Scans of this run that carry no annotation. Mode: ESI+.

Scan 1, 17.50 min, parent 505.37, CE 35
271.14:100 278.16:2 325.91:4 341.25:3 347.19:2 353.29:3 389.00:5 415.22:4 419.05:3 438.01:15 438.95:3 440.74:3 457.92:3 458.85:7 460.17:14 461.19:4 462.76:4 463.85:5 464.67:4 469.17:3 481.53:4 485.70:3 486.45:7 487.26:4 488.07:11 488.81:3 496.26:3 497.63:3

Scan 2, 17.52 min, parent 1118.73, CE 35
594.36:3 611.38:2 632.35:3 641.08:4 698.04:3 747.41:12 751.73:5 853.44:6 865.15:4 878.88:4 887.14:4 891.46:5 938.07:3 939.55:4 1003.78:4 1028.75:4 1035.99:13 1042.82:8 1043.52:3 1046.25:3 1058.24:5 1071.22:3 1072.89:16 1077.39:6 1081.47:2 1098.21:6 1100.86:10 1101.47:100

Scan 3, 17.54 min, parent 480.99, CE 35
438.02:26 438.99:12 439.99:100 441.03:16 455.47:5 456.62:3 457.51:15

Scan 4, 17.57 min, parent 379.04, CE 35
309.89:100 310.90:14 311.93:29

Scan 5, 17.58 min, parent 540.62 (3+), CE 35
482.12:2 491.44:16 497.73:5 509.66:8 510.53:2 525.57:8 582.74:3 680.02:5 736.54:100 737.47:24

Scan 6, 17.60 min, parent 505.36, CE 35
271.18:100 311.10:2 326.03:7 340.47:3 344.10:3 362.95:5 369.08:3 372.07:3 389.30:6 414.92:3 430.23:3 437.96:19 445.08:3 448.76:3 452.30:3 458.23:5 459.14:7 460.19:5 461.09:3 462.48:8 465.02:6 467.58:5 469.86:6 485.62:8 486.56:9 487.16:7 488.11:17 495.43:6

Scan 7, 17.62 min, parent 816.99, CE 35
242.19:7 244.11:4 344.03:13 345.98:22 348.04:5 438.02:43 439.21:18 440.02:100 441.10:19 441.98:40 443.05:6 443.98:3 455.18:3 457.01:4 457.66:8 458.84:2 459.71:3 531.89:4 533.88:21 534.90:4 535.92:5 617.03:3 619.16:6 679.88:3 720.86:4 721.87:2 736.29:3 744.22:2

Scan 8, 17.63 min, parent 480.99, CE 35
437.92:27 439.10:20 439.94:100 440.94:18 455.02:2 455.68:3 456.81:5 457.65:15

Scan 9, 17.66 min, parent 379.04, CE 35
309.98:100 310.98:13 311.95:29

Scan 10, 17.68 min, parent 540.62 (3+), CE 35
406.90:2 456.25:3 482.05:3 491.38:26 497.89:7 509.74:15 525.88:11 529.24:2 555.41:2 582.87:5 626.33:3 680.05:8 736.31:88 736.98:100 737.96:5

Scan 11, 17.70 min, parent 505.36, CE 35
271.19:100 326.09:6 343.89:10 358.00:4 359.13:7 366.62:7 375.31:7 389.18:5 391.00:15 392.19:5 413.91:7 438.09:22 441.25:6 457.35:4 458.04:8 458.83:13 459.81:8 460.78:5 463.10:9 464.06:10 469.08:5 470.05:8 475.42:4 478.88:6 486.01:15 487.06:23 488.11:14 495.30:6

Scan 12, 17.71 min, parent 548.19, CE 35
402.15:4 416.03:18 417.08:3 419.03:100 420.11:17 459.03:5 498.56:3 510.97:2 529.14:4 530.19:3

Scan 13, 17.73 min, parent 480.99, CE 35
437.99:40 439.17:19 440.01:100 441.01:16 455.53:5 456.49:3 457.46:16

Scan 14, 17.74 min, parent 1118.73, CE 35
549.37:4 665.41:7 667.21:2 730.59:6 743.76:3 793.04:2 829.52:3 840.98:3 852.87:6 856.98:3 884.48:3 896.00:2 942.80:3 946.35:3 1035.64:3 1037.69:4 1054.14:2 1058.29:4 1072.79:5 1077.69:2 1080.61:4 1082.60:12 1097.42:5 1099.92:5 1101.37:100

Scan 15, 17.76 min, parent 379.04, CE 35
309.91:100 310.90:14 311.93:25

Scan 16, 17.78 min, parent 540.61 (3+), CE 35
404.73:2 456.27:3 482.18:3 491.37:27 497.91:6 509.74:17 525.62:10 582.82:6 626.20:3 680.09:7 736.35:100 737.02:81 738.05:3

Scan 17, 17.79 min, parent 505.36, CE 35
271.36:100 276.96:5 345.53:5 358.17:5 372.05:5 374.23:6 375.29:5 438.05:25 453.19:5 458.05:17 459.06:6 460.00:6 461.15:6 462.83:6 463.80:8 464.70:6 469.06:8 470.08:7 471.34:5 474.56:5 481.22:5 483.99:7 484.95:9 486.21:19 487.07:30 488.05:11 488.85:9 495.82:9

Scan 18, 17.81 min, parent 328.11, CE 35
130.07:48 174.90:9 198.23:5 231.08:3 245.65:8 250.91:35 252.95:14 254.59:20 255.32:8 263.71:100 264.65:7 270.12:6 281.07:4 283.18:20 284.13:12 285.28:5 286.04:11 286.89:7 287.58:10 296.66:16 297.81:3 300.88:5 309.09:6 310.13:6 310.98:5 319.22:21 319.86:36 320.61:3

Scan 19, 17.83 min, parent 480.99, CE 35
437.97:22 439.24:18 439.99:100 441.07:17 455.52:3 456.72:6 457.52:14 458.60:2

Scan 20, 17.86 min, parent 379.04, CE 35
309.92:100 310.95:14 311.93:29

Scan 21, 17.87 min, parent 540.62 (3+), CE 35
491.40:15 497.95:4 509.74:10 525.72:5 582.83:3 679.79:3 680.43:2 736.50:100 737.39:19

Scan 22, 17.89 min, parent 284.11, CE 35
86.05:5 133.03:8 152.24:4 155.02:4 166.16:7 182.09:5 185.05:16 201.54:4 210.15:4 213.08:8 220.67:4 234.19:4 237.00:8 239.07:100 240.06:8 241.05:8 241.91:8 242.96:15 245.90:4 247.21:6 257.13:4 263.30:4 264.28:7 265.27:21 266.52:21 267.14:33 270.49:5 274.11:4

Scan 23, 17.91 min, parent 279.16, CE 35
149.18:3 163.00:5 180.02:6 204.96:10 232.98:4 237.03:14 238.07:3 239.19:6 249.23:2 261.31:9 262.15:100 263.26:8

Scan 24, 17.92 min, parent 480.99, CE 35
415.61:2 438.00:29 439.19:20 440.00:100 440.96:19 455.58:4 456.68:5 457.60:16 458.54:2

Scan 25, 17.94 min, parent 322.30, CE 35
130.16:19 191.13:15 193.07:94 222.95:13 225.11:14 231.92:16 239.02:24 249.04:81 254.08:37 256.05:20 262.17:20 275.13:25 276.12:30 277.01:44 279.80:59 281.01:100 281.99:25 287.19:14 297.82:28 298.76:16 300.66:13 301.65:33 303.05:49 304.04:49 305.01:69 312.24:17 313.42:13 314.22:20

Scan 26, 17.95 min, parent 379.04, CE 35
309.94:100 310.92:12 311.95:29

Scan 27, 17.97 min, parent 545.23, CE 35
284.14:100 412.98:5 480.47:2 497.78:3 526.06:3 528.23:2

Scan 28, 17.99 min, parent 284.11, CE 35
137.04:24 138.02:8 166.09:14 182.17:10 185.16:91 201.66:67 202.62:7 206.05:12 211.01:10 213.19:9 221.08:25 223.20:9 232.05:13 232.85:10 233.84:66 234.48:8 235.19:8 238.54:22 239.27:100 241.00:19 242.37:21 243.01:9 247.17:12 248.24:8 263.56:10 265.14:34 266.08:25 266.92:23

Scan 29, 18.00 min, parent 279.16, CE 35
162.96:5 180.09:6 204.96:3 237.10:3 262.12:100 263.11:11

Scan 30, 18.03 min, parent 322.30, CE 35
130.18:20 160.04:24 176.12:16 191.01:17 193.06:100 202.99:12 223.03:19 225.16:18 249.09:64 254.25:39 256.53:25 263.19:12 268.12:17 275.15:16 276.15:21 277.16:24 279.33:16 279.97:42 280.97:89 281.91:25 299.27:15 301.24:53 302.39:19 303.09:29 303.97:83 304.99:54 312.29:35 313.44:24

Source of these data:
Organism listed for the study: Lotus japonicus
Mass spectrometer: LTQ-FT (Thermo Fisher Scientific)
This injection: ecotype: MG-20; tissue: leaf; organism: Lotus japonicus
Data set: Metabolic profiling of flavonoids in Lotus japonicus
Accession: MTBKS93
